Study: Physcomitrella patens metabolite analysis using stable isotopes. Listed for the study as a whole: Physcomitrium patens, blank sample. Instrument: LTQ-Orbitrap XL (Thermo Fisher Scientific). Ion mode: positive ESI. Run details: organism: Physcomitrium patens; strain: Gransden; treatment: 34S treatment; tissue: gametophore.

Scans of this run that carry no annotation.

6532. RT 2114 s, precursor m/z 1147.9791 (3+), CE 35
1490.478 40
1489.589 100
1488.769 18
1481.089 16
1480.384 23
1446.552 16
1445.605 16
1389.164 14
1224.699 14
1223.894 13
1135.290 19
1118.034 13
1082.450 20
1026.290 12

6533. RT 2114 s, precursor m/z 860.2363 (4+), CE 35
1026.242 24
1025.437 13
1003.515 12
993.384 100
992.682 17
976.260 30
933.210 24
932.517 21
897.686 21
896.990 33
814.204 19
767.035 12
716.436 20
574.919 13

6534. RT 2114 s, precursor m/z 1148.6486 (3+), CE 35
1490.919 61
1490.234 100
1489.570 38
1482.410 17
1481.543 53
1480.606 22
1446.724 32
1437.663 21
1389.655 20
1281.583 19
1225.032 41
1135.920 31
1083.323 19
1026.513 17

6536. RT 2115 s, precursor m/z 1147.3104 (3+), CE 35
1490.068 100
1489.070 100
1481.024 20
1480.074 16
1446.536 15
1388.685 15
1387.695 16
1224.923 15
1223.929 25
1167.457 15
1118.357 25
1082.339 23
1026.487 15
1025.630 14

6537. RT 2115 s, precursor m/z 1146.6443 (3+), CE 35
1545.877 17
1490.144 14
1489.275 82
1488.657 46
1480.515 100
1479.745 46
1445.488 28
1436.572 17
1280.743 20
1224.000 48
1167.336 13
1134.607 62
1053.846 30
1024.925 23

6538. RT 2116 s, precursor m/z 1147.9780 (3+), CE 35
1490.901 18
1490.297 37
1489.508 100
1488.768 19
1481.053 29
1480.226 15
1446.582 20
1445.600 15
1224.873 13
1224.109 19
1135.373 17
1117.955 15
1082.426 20
1026.338 16

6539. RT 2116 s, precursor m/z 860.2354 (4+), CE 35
1026.318 19
1025.611 26
1003.296 14
993.280 100
976.635 10
976.022 28
932.888 50
897.236 54
813.704 17
787.282 10
767.017 10
716.551 27
461.023 14
443.078 10

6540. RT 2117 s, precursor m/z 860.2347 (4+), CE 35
1117.888 10
1031.134 12
1026.270 27
1025.542 14
993.339 100
976.394 31
933.161 26
932.500 18
897.286 36
814.345 15
767.194 11
717.106 13
716.415 20
575.050 16

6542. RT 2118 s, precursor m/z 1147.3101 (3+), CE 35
1490.094 100
1489.084 90
1480.081 16
1446.686 13
1445.731 22
1388.915 14
1224.920 13
1224.005 21
1167.491 14
1117.939 16
1082.755 17
1025.778 16
976.839 13
932.968 14

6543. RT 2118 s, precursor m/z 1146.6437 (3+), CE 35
1489.057 100
1486.312 11
1480.945 13
1480.068 83
1445.654 27
1436.434 13
1387.870 11
1224.111 35
1134.672 50
1128.610 13
1117.848 11
1081.949 12
1053.846 12
976.169 15

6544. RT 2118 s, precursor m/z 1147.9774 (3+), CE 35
1490.130 100
1489.145 68
1481.682 12
1480.801 19
1480.093 15
1446.373 21
1445.551 11
1388.459 15
1224.889 15
1224.073 19
1135.612 13
1118.395 14
1082.451 16
1026.313 14

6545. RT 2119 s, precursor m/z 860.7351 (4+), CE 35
1026.704 13
1025.778 36
993.258 100
992.575 11
976.353 35
933.173 22
932.513 24
897.278 46
823.716 18
814.048 17
743.987 12
716.623 27
574.906 13
461.072 12

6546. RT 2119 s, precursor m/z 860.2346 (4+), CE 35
1082.314 18
1026.346 14
1025.480 27
1003.563 20
992.902 100
976.259 42
932.597 38
897.160 51
842.503 13
813.650 28
787.364 18
766.996 16
716.409 28
461.015 20

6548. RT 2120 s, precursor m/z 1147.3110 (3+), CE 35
1490.559 57
1489.863 55
1489.172 100
1488.314 15
1480.062 16
1446.734 19
1445.597 22
1388.396 15
1224.956 18
1224.001 26
1167.461 19
1117.956 24
1082.371 30
1025.826 18

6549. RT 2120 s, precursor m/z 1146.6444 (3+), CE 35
1490.027 10
1489.031 100
1481.121 11
1480.120 85
1445.613 29
1436.559 20
1388.421 13
1280.432 17
1224.459 10
1223.692 20
1167.430 11
1134.504 15
1053.883 19
1024.964 11

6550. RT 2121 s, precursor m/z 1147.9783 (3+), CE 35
1490.558 64
1489.850 56
1489.222 100
1481.284 30
1480.370 28
1446.613 22
1445.827 13
1388.466 17
1224.340 26
1135.396 22
1118.009 14
1083.259 18
1082.420 19
1025.866 18

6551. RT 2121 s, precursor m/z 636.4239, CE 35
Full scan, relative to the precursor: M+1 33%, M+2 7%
618.366 100
495.341 11

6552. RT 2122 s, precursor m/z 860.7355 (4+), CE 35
1025.817 41
1003.446 14
994.054 27
993.129 100
976.320 37
933.119 25
932.518 44
896.830 30
823.457 17
787.336 24
767.165 14
743.933 17
716.716 34
460.993 14

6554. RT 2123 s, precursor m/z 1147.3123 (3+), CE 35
1490.981 16
1490.085 83
1489.361 100
1488.585 45
1481.006 20
1480.114 16
1446.481 16
1445.582 23
1280.430 15
1224.058 22
1117.942 20
1083.120 21
1082.184 19
1025.885 18

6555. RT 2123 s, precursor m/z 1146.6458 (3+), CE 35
1489.533 43
1488.873 100
1480.106 55
1445.564 23
1388.086 12
1280.506 11
1274.469 11
1224.613 14
1223.690 25
1203.188 10
1134.498 31
1117.842 21
1082.250 21
1025.741 13

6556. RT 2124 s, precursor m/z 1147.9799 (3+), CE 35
1490.117 100
1489.161 70
1481.381 19
1480.734 18
1480.005 12
1445.805 16
1389.206 12
1388.293 11
1281.323 10
1224.973 15
1224.009 16
1135.423 13
1082.511 22
1025.812 13

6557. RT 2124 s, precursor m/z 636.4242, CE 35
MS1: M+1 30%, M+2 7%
618.358 100
495.350 10

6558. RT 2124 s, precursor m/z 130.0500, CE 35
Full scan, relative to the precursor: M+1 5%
102.062 2
83.935 100

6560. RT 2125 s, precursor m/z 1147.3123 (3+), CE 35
1490.619 46
1489.798 54
1489.115 100
1480.180 20
1446.637 21
1445.580 21
1224.715 18
1223.870 20
1117.819 15
1082.890 21
1082.137 14
1025.817 19
976.325 14
932.728 15

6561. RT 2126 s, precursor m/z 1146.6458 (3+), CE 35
1489.352 100
1488.750 70
1480.782 19
1479.949 47
1445.519 36
1436.612 20
1387.979 24
1280.513 18
1223.926 39
1134.666 20
1117.826 22
1082.372 23
1025.888 16
991.326 18

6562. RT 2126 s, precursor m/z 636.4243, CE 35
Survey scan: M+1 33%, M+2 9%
618.360 100
495.530 9

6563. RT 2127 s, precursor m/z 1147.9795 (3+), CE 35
1490.087 100
1489.275 63
1488.616 23
1481.059 26
1480.158 13
1446.580 20
1445.592 17
1389.110 13
1224.344 22
1135.344 20
1117.965 13
1083.490 12
1082.513 22
1026.350 15

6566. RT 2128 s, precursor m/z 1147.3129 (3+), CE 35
1490.251 100
1489.500 48
1488.867 81
1481.122 13
1480.167 24
1445.977 29
1388.989 16
1280.999 16
1224.941 21
1224.016 28
1118.121 17
1082.497 36
1026.330 17
976.378 20

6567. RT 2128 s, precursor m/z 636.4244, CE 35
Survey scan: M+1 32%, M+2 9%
618.361 100
495.421 10

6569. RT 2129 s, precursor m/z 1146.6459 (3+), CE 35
1488.949 100
1480.028 26
1445.938 12
1387.460 13
1223.611 16
1203.171 8
1167.254 10
1134.198 8
1117.722 16
1104.238 8
1082.439 11
1025.395 12
991.221 12
976.056 10

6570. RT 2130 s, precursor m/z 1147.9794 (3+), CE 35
1490.467 88
1489.831 25
1489.199 100
1481.049 24
1446.109 28
1388.581 14
1224.900 16
1223.999 16
1118.697 17
1117.879 19
1083.311 12
1082.497 25
1026.359 20
976.446 14

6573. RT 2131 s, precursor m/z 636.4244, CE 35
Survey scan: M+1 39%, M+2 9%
618.376 100
495.444 11

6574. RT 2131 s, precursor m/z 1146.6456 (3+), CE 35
1489.932 22
1489.161 100
1480.181 24
1446.084 12
1445.399 12
1280.723 17
1224.419 14
1223.636 14
1167.380 15
1082.830 9
1082.094 14
1026.209 10
1025.496 12
991.170 10

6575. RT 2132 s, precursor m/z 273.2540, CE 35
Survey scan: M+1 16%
255.104 7
228.174 100
187.122 2
163.174 2
114.123 20

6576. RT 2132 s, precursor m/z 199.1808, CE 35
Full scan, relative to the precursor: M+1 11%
181.065 4
171.113 6
158.056 3
157.052 6
143.103 2
117.104 7
99.995 35
74.000 100
72.091 3

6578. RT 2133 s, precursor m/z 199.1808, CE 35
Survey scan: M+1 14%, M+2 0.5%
181.187 3
159.052 4
158.057 5
157.182 3
152.090 2
101.032 2
100.042 35
75.047 4
74.052 100
71.949 3

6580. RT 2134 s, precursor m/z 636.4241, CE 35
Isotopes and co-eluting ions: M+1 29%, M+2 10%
618.340 100
495.479 11

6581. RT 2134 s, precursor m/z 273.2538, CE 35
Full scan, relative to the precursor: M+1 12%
255.171 8
228.117 100
187.068 3
163.207 3
114.086 18

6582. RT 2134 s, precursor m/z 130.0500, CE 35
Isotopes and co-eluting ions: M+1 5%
102.015 3
83.977 100

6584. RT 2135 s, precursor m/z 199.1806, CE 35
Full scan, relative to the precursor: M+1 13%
117.091 8
101.105 2
99.999 36
75.036 4
74.017 100
72.075 3

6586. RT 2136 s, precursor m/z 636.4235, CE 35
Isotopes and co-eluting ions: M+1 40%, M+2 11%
618.396 100
495.366 10

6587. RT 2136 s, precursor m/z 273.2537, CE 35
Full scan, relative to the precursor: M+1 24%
255.178 13
231.168 3
228.164 100
217.166 3
215.113 5
203.218 2
187.034 8
149.194 3

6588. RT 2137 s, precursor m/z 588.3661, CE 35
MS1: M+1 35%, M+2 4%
570.375 100
496.516 2
495.550 3
184.141 79

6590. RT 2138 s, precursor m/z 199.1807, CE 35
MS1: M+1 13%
117.048 9
99.977 39
74.021 100
72.053 3

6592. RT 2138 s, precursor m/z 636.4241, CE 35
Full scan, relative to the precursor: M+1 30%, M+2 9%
618.370 100
495.463 11

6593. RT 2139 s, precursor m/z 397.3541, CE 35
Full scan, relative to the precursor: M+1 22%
379.167 4
199.154 100

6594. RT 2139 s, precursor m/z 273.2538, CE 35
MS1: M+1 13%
255.132 26
237.256 2
231.120 10
229.107 2
228.105 100
215.174 16
213.201 6
203.242 4
187.088 18
185.132 3
171.158 3
163.140 3
145.147 6
114.082 26

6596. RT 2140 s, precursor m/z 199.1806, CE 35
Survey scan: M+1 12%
117.098 9
100.037 36
75.035 5
74.042 100
72.079 3

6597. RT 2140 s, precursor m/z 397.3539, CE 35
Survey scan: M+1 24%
379.228 2
199.202 100

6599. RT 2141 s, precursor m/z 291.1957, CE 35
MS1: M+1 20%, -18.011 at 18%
273.151 41
255.245 9
233.169 41
231.223 6
217.158 5
215.200 7
213.244 5
207.122 48
197.109 100
189.180 11
187.068 5
179.142 9
173.190 6
151.108 15

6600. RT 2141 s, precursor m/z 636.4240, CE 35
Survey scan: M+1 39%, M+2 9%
618.389 100
495.393 12

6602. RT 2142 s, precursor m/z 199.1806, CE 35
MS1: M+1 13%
117.068 9
101.122 2
99.972 36
75.063 4
74.024 100
72.020 3

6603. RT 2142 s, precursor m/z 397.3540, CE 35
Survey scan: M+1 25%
199.249 100

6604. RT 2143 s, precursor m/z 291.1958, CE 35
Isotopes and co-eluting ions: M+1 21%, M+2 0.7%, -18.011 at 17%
273.165 33
255.251 7
235.013 4
233.132 37
231.201 5
217.200 6
215.125 5
207.168 49
197.151 100
189.146 10
187.120 4
179.088 9
151.129 16
135.113 5

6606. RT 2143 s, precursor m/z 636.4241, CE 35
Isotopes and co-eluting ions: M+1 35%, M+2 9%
618.361 100
495.368 10

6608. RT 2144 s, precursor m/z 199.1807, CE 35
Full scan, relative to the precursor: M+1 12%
181.048 3
117.032 9
99.971 34
75.062 4
74.016 100
71.987 3

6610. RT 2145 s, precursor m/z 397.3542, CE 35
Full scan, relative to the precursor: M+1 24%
379.222 3
199.204 100

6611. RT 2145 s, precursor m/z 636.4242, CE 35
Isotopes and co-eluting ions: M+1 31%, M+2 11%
618.378 100
495.441 11

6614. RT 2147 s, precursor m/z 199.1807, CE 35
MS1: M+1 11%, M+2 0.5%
181.058 13
117.060 9
100.039 37
75.107 4
74.009 100
72.088 2

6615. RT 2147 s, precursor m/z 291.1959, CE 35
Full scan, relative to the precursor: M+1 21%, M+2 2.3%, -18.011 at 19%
273.176 35
255.209 10
233.230 35
231.234 7
217.093 7
215.117 8
213.228 4
207.173 47
197.099 100
189.148 13
179.162 9
161.139 5
151.181 13
135.058 6

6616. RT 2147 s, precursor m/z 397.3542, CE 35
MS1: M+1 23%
379.207 8
199.195 100

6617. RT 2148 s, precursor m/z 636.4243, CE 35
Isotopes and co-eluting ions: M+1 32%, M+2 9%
618.346 100
495.384 10

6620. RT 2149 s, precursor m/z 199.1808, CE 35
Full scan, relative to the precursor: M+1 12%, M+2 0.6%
182.115 6
181.086 70
158.175 2
117.079 7
101.047 2
100.057 34
75.046 6
74.060 100
72.049 4

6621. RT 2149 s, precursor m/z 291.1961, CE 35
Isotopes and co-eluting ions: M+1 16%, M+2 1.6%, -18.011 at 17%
273.186 37
255.270 8
233.195 33
231.148 4
217.097 7
215.219 8
207.161 44
197.088 100
189.170 10
181.155 4
179.172 9
151.005 15
135.014 6
111.079 5

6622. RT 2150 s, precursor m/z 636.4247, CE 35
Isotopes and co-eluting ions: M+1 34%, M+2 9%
618.360 100
495.404 9

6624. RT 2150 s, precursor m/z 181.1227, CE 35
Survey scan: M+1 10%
163.132 100
153.131 23
145.143 26
139.043 7
137.167 8
135.131 39
125.112 16
123.104 2
111.142 37
109.146 8
95.092 8

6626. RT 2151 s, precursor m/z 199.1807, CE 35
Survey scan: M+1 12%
182.100 7
181.053 100
117.135 3
100.057 15
74.025 40

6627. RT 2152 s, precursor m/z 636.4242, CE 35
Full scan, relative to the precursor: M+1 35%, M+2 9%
618.364 100
495.422 11

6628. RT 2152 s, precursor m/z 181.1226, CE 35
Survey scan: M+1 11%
163.121 100
153.090 21
145.128 26
139.078 7
137.182 8
135.152 41
125.083 17
123.162 2
111.037 37
109.125 9
107.046 6
95.068 9

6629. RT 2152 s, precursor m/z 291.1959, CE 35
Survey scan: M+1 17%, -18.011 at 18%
273.150 49
255.167 8
249.170 6
235.162 6
233.146 38
231.119 7
217.134 6
215.232 6
207.225 43
197.205 100
189.173 10
181.233 5
179.135 9
151.176 16

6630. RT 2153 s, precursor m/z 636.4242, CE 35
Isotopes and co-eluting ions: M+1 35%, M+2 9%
619.332 100
496.508 8
495.529 2

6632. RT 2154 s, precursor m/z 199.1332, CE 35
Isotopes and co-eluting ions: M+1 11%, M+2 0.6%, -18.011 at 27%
182.229 6
181.105 100
100.041 5
74.056 13

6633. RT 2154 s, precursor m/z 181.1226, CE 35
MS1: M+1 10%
163.071 100
153.136 23
145.122 26
139.053 6
137.134 8
135.111 39
125.086 15
111.029 34
107.081 5
95.089 9

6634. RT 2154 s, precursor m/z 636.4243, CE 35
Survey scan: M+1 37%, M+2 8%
618.317 100
495.471 11

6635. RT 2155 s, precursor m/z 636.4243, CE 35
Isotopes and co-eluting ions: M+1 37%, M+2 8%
619.311 100
496.429 10

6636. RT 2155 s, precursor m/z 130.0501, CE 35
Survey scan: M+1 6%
102.096 3
83.932 100

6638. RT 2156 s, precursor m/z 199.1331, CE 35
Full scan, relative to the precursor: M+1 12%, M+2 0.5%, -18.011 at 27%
182.159 6
181.073 100
100.023 4
74.013 11

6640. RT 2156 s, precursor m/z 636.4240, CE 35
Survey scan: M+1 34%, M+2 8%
618.373 100
495.404 10

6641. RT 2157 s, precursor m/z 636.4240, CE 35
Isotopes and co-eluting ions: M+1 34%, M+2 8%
619.330 100
496.383 8
495.468 3

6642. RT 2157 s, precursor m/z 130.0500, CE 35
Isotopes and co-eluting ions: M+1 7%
102.094 3
83.980 100

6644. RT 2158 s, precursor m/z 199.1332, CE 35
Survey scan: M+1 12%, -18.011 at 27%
182.151 7
181.050 100
100.039 3
74.065 11

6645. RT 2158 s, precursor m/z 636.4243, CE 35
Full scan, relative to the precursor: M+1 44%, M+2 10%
618.379 100
495.344 9

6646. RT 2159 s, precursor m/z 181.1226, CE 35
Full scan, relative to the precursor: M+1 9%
163.085 100
153.187 21
145.105 26
139.069 7
135.143 38
125.050 15
123.103 2
111.032 36
109.094 9
107.074 5
95.040 10

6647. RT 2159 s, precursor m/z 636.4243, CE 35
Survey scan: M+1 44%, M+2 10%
619.335 100
496.458 8

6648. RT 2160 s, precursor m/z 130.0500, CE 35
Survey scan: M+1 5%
101.963 3
83.959 100

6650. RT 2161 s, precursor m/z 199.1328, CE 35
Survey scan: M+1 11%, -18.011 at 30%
182.158 6
181.128 100
100.008 6
74.031 17

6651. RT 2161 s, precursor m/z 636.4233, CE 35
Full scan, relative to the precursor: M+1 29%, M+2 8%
618.365 100
495.392 10

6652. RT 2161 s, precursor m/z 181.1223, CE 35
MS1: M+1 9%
163.109 100
153.140 23
145.075 24
139.049 7
137.155 9
135.111 38
125.038 14
123.135 2
111.037 35
109.069 9
107.117 6
95.100 9

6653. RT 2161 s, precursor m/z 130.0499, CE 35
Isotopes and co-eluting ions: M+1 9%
102.018 3
83.975 100

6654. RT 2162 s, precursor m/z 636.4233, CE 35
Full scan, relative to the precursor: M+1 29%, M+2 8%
619.321 100
496.483 9
495.872 3

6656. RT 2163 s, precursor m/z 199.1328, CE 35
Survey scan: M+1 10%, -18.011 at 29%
182.155 8
181.078 100
159.004 2
158.060 2
100.067 7
74.029 17
